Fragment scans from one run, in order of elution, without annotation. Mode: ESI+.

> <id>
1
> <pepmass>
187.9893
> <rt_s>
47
#m/e	Rel. Int.
114.970	13
145.930	13
158.956	4
159.957	10
181.956	9
187.989	100

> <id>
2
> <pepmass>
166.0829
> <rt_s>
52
#m/e	Rel. Int.
84.960	5
103.052	4
107.037	2
120.081	91
121.083	11
125.988	9
142.985	3
148.073	5
149.058	6
166.085	100

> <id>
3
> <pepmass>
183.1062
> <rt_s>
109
#m/e	Rel. Int.
95.054	23
97.968	100
99.044	26
131.972	19
153.055	19
159.969	73
177.978	31

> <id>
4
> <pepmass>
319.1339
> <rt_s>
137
#m/e	Rel. Int.
124.042	100
194.064	53
197.088	51
261.132	95
270.951	58
273.047	79
277.105	68
285.167	50
290.046	62
296.045	50

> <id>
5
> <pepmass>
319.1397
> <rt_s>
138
#m/e	Rel. Int.
195.063	10
214.079	8
227.109	7
265.152	8
275.106	10
282.104	8
301.173	5
319.138	100

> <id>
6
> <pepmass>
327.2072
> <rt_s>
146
#m/e	Rel. Int.
106.009	13
115.074	47
133.085	100
177.109	48
197.114	51
249.258	36
261.059	38
269.015	46
284.997	42
293.063	26
297.123	44

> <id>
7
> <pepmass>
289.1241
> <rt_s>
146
#m/e	Rel. Int.
157.111	100
217.040	100
225.006	59

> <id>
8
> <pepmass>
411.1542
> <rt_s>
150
#m/e	Rel. Int.
176.098	14
208.035	11
231.061	13
233.073	15
259.083	13
265.084	11
277.094	13
278.148	11
325.183	12
341.259	12
348.159	12
365.148	100
366.137	9
368.057	5
368.221	11
368.248	13
391.197	9
404.076	6
409.200	21

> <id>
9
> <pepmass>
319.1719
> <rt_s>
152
#m/e	Rel. Int.
181.090	11
200.917	13
273.044	7
283.190	4
317.121	5
319.170	100

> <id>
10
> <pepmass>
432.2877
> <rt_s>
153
#m/e	Rel. Int.
133.086	9
192.018	6
202.966	3
221.136	5
237.040	6
244.125	4
283.159	4
362.140	6
371.219	3
372.226	9
411.139	6
415.251	100
416.259	10
417.214	3
417.258	5

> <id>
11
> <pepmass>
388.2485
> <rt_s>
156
#m/e	Rel. Int.
89.060	8
133.082	20
149.025	9
177.112	46
189.127	9
201.072	8
207.143	6
221.139	16
227.154	6
229.093	7
231.056	6
251.139	7
259.019	9
265.159	7
283.169	5
327.206	5
359.254	7
371.162	7
371.227	100
371.667	5
372.231	41
375.861	6
388.251	75

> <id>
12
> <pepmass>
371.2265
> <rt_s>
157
#m/e	Rel. Int.
89.067	24
91.978	15
99.044	29
99.137	6
131.070	18
133.086	63
142.052	9
177.109	54
205.118	20
207.139	14
217.106	15
222.118	14
229.955	8
243.943	19
283.177	29
298.240	24
327.184	5
333.086	9
335.160	20
337.133	32
353.289	22
355.195	12
369.174	34
371.222	100

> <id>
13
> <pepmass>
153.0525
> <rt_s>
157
#m/e	Rel. Int.
93.014	18
93.031	8
101.987	9
125.063	23
153.053	100

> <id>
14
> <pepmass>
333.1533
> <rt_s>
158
#m/e	Rel. Int.
89.062	22
112.074	18
176.034	21
185.083	25
289.109	30
291.008	4
298.056	12
299.056	17
305.140	17
313.164	12
314.085	16
331.128	12
331.163	14
331.206	14
331.319	13
333.150	100

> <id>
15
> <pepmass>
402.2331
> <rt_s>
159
#m/e	Rel. Int.
83.048	6
103.038	6
171.141	7
175.095	6
176.822	3
177.115	10
179.113	9
182.093	6
185.080	10
189.124	7
191.098	13
207.116	14
221.131	4
235.123	9
241.159	6
247.936	6
251.149	8
269.158	5
279.151	4
297.155	5
298.166	3
299.150	3
323.030	7
367.195	11
375.097	3
375.967	5
383.161	7
385.211	100
385.409	3
386.208	19
387.211	16
402.227	51

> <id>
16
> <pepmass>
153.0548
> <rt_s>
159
#m/e	Rel. Int.
93.031	24
125.056	16
153.058	100

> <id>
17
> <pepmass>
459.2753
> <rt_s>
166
#m/e	Rel. Int.
133.051	11
133.089	29
162.099	19
177.114	45
226.004	5
230.065	10
233.081	11
239.149	11
239.225	3
245.115	13
253.120	14
261.717	4
266.165	8
270.106	8
307.116	9
328.206	10
341.230	12
351.007	11
353.237	8
371.213	5
387.109	13
415.243	10
443.206	13
459.280	100

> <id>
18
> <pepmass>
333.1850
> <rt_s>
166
#m/e	Rel. Int.
88.116	16
198.121	9
201.128	15
203.096	10
209.037	15
213.036	8
215.135	7
219.132	9
232.094	13
251.004	11
273.102	12
304.088	9
331.125	19
333.189	100

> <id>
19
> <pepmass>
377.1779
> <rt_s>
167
#m/e	Rel. Int.
179.030	7
232.016	9
239.144	10
257.079	11
311.108	11
331.172	6
359.190	13
375.168	8
377.182	100

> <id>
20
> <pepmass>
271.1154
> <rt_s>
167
#m/e	Rel. Int.
119.084	12
158.997	11
186.025	10
213.991	12
232.094	5
235.020	8
237.125	10
253.163	8
255.227	5
265.047	10
271.115	100

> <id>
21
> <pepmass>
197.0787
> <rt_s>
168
#m/e	Rel. Int.
175.136	12
180.104	12
197.076	100

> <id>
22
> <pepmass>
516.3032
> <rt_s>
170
#m/e	Rel. Int.
104.050	27
133.087	22
157.133	39
196.131	16
221.139	16
227.005	27
259.055	19
271.137	19
272.157	15
277.005	14
289.164	34
302.957	8
303.064	13
311.311	20
311.680	8
312.200	22
315.195	20
324.178	19
343.113	20
351.216	29
401.064	14
403.281	19
415.120	15
415.257	19
457.024	15
483.229	11
499.272	100
500.264	5
500.288	7
501.272	23
503.308	12
513.137	8
514.262	14
516.308	57

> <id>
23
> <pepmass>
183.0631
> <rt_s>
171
#m/e	Rel. Int.
95.047	15
97.967	40
123.045	57
131.980	14
153.048	7
155.074	31
164.076	3
165.092	32
170.060	13
183.065	100

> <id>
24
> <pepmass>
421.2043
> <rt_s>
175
#m/e	Rel. Int.
99.043	5
160.079	3
171.136	3
185.063	4
223.032	3
249.075	5
250.844	2
251.087	2
288.058	5
291.177	5
336.935	4
337.109	4
356.058	6
378.866	3
398.020	3
401.151	3
402.171	5
419.196	7
421.203	100

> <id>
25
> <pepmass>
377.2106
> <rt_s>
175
#m/e	Rel. Int.
177.092	9
181.049	11
219.065	16
324.120	13
329.127	12
335.176	22
339.050	9
351.026	12
358.031	7
375.123	25
375.202	12
377.215	100

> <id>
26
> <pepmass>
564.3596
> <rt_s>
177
#m/e	Rel. Int.
87.040	6
133.087	19
161.116	6
177.118	5
205.087	9
221.137	7
245.111	11
246.001	5
291.116	8
293.154	6
301.094	5
321.962	6
323.152	4
326.887	3
327.199	8
332.165	5
349.187	6
357.145	6
420.064	10
425.093	5
431.962	6
433.900	6
469.061	7
477.018	4
488.084	6
503.303	4
541.050	3
547.331	24
548.338	10
548.899	3
549.330	6
549.355	5
550.878	4
561.240	12
561.745	3
564.364	100

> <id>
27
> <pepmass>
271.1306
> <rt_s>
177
#m/e	Rel. Int.
147.121	70
167.106	100
181.999	95
182.086	78
195.103	62
222.857	30
224.144	82
233.066	97
233.976	95
251.072	73

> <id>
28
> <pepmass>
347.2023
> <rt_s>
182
#m/e	Rel. Int.
165.093	11
167.067	6
196.123	2
207.063	4
223.128	6
239.040	5
241.083	6
286.822	3
305.109	3
322.873	4
329.029	6
329.087	5
345.153	7
347.204	100

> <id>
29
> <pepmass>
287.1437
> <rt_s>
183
#m/e	Rel. Int.
171.112	18
189.107	8
212.101	21
213.104	28
215.128	32
234.968	27
235.163	23
247.136	28
251.150	21
269.140	41
285.130	100

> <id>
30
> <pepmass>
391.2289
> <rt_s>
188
#m/e	Rel. Int.
211.060	10
219.105	10
232.923	8
246.073	15
248.045	12
250.060	8
263.167	16
267.108	9
281.058	6
293.130	9
296.937	12
311.914	4
312.202	5
317.927	12
325.096	8
327.092	9
333.132	9
347.108	6
347.213	6
383.185	2
391.231	100

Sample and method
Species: Homo sapiens
MS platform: maXis
Preparation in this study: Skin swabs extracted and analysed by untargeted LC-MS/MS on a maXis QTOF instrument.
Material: skin swab
Clinical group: healthy
Title: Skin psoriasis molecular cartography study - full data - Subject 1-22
